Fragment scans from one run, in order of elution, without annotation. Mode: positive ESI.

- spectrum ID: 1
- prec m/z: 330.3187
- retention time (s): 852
m/z (Th)	relative abundance
98.985	13
258.877	3
268.263	100
269.267	57
270.270	2
302.867	4
330.317	2

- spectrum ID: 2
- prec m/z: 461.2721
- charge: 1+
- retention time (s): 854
m/z (Th)	relative abundance
91.057	1
143.116	1
229.104	2
265.877	2
359.027	6
366.779	2
371.240	2
381.196	7
389.249	5
461.270	100

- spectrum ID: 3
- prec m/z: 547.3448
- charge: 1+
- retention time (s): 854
m/z (Th)	relative abundance
79.104	2
89.060	2
274.872	12
291.196	2
351.289	2
455.141	2
489.667	2
547.345	100

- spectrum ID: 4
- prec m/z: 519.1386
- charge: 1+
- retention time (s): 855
m/z (Th)	relative abundance
91.058	31
149.045	14
167.055	47
184.073	12
239.095	12
281.050	13
299.061	100
300.062	6
344.975	30
359.029	10

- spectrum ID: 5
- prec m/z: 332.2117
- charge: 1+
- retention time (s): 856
m/z (Th)	relative abundance
98.985	47
260.875	26
268.264	11
269.267	31
270.270	100
271.272	10
286.853	9
303.867	11
304.864	32
332.212	92

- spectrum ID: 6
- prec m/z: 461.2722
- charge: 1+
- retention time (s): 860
m/z (Th)	relative abundance
89.060	2
91.058	2
352.797	2
356.797	2
359.028	8
366.777	2
371.239	2
381.197	7
389.249	3
461.271	100

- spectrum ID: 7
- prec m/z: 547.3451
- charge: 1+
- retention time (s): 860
m/z (Th)	relative abundance
57.034	2
69.071	2
83.087	1
89.060	2
90.938	2
90.976	2
185.894	2
274.872	14
547.345	100

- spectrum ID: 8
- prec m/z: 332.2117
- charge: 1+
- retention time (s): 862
m/z (Th)	relative abundance
98.985	51
260.875	24
268.263	10
269.267	30
270.270	100
271.272	9
286.854	9
303.866	10
304.865	31
332.212	91

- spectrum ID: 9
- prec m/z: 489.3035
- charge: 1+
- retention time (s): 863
m/z (Th)	relative abundance
67.016	10
95.899	1
117.030	1
123.020	1
248.907	1
362.781	2
409.229	1
418.993	2
486.454	2
489.301	100

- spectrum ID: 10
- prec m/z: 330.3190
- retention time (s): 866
m/z (Th)	relative abundance
98.984	14
176.989	1
258.877	3
268.263	100
269.266	62
270.270	3
302.866	4
330.316	2

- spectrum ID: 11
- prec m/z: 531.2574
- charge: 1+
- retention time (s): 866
m/z (Th)	relative abundance
55.920	1
178.139	1
245.218	1
245.246	1
257.181	1
272.872	2
303.127	1
396.724	1
411.309	2
531.257	100

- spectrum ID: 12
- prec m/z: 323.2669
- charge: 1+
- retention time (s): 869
m/z (Th)	relative abundance
59.050	22
226.068	15
232.835	21
246.911	12
256.879	12
262.214	85
269.892	19
294.836	100
298.872	11
300.870	11

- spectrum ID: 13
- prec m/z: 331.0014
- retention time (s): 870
m/z (Th)	relative abundance
98.985	31
174.992	2
176.989	2
240.867	1
258.877	5
268.263	15
269.267	100
270.270	11
284.855	2
302.867	7

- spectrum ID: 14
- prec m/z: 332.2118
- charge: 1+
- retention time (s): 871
m/z (Th)	relative abundance
98.985	59
260.875	30
268.263	13
269.267	30
270.270	100
271.272	10
286.854	9
303.867	11
304.865	31
332.212	93

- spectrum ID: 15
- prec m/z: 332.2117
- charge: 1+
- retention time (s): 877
m/z (Th)	relative abundance
98.985	54
260.875	29
268.263	12
269.267	30
270.270	100
271.272	8
286.854	9
303.868	11
304.865	31
332.212	93

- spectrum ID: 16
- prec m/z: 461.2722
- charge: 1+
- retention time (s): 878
m/z (Th)	relative abundance
57.071	2
167.055	2
287.145	2
324.892	2
359.027	7
366.773	2
381.197	6
389.251	5
403.225	2
461.270	100

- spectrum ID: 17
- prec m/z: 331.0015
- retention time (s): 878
m/z (Th)	relative abundance
98.985	30
174.992	1
176.989	2
258.877	6
268.263	15
269.267	100
270.270	11
284.856	2
302.867	8

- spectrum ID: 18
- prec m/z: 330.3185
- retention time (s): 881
m/z (Th)	relative abundance
85.089	1
98.985	18
176.989	1
258.877	4
268.263	100
269.267	75
270.270	3
284.855	1
302.867	5
330.316	3

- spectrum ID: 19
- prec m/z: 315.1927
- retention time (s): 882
m/z (Th)	relative abundance
176.868	8
238.868	16
254.212	31
254.248	23
256.879	100
257.880	15
269.267	10
282.858	25
300.869	86
301.870	17

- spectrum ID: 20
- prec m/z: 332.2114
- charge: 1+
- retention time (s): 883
m/z (Th)	relative abundance
98.985	53
260.874	28
268.263	10
269.266	29
270.270	100
271.272	10
286.854	10
303.867	12
304.864	33
332.212	93

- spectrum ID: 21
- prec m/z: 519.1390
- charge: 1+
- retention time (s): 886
m/z (Th)	relative abundance
66.917	18
73.047	9
91.058	32
149.045	16
167.055	38
184.074	11
281.051	10
299.062	100
344.975	19
359.030	11

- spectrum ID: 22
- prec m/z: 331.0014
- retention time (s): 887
m/z (Th)	relative abundance
98.985	29
174.992	1
176.989	2
258.877	6
268.263	15
269.267	100
270.270	10
284.857	2
302.867	7

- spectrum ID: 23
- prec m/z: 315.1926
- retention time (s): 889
m/z (Th)	relative abundance
176.868	7
238.868	16
254.212	32
254.248	21
256.879	100
257.880	15
282.858	28
300.868	94
301.870	16
302.867	9

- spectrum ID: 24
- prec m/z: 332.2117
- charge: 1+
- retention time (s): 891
m/z (Th)	relative abundance
98.985	55
259.877	9
260.875	29
268.263	13
269.266	27
270.270	100
271.273	9
303.867	10
304.864	31
332.212	89

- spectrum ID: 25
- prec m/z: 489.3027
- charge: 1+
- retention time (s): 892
m/z (Th)	relative abundance
184.074	1
194.217	1
249.905	2
264.039	2
315.092	2
319.918	1
336.804	2
362.782	3
418.996	2
489.303	100

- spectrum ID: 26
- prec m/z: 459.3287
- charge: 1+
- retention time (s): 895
m/z (Th)	relative abundance
89.060	7
129.052	3
133.086	2
171.920	1
315.334	1
338.800	2
359.168	2
363.787	1
364.782	2
459.331	100

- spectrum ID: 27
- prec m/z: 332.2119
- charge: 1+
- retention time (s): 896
m/z (Th)	relative abundance
98.985	49
260.875	27
268.263	11
269.267	25
270.270	100
271.273	11
286.854	8
303.868	10
304.865	30
332.212	95

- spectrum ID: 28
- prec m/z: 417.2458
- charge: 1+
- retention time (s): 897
m/z (Th)	relative abundance
57.070	2
59.050	4
69.071	3
89.060	2
91.058	2
111.117	3
144.857	2
255.156	2
371.239	4
417.246	100

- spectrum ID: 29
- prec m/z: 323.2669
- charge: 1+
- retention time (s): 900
m/z (Th)	relative abundance
59.050	26
112.051	10
232.834	17
246.910	10
256.878	11
262.214	71
269.892	16
294.835	100
295.838	17
298.872	10

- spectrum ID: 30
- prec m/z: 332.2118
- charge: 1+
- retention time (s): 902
m/z (Th)	relative abundance
98.985	54
260.875	25
268.263	12
269.267	28
270.270	100
271.273	10
286.854	9
303.867	12
304.864	33
332.212	95

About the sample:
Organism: Bathymodiolus gladius
Mass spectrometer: Q Exactive
Study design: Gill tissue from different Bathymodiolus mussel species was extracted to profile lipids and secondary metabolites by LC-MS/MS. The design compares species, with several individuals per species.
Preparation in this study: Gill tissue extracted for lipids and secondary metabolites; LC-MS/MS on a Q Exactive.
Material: gill tissue
Project: Bathymodiolus comp
Repository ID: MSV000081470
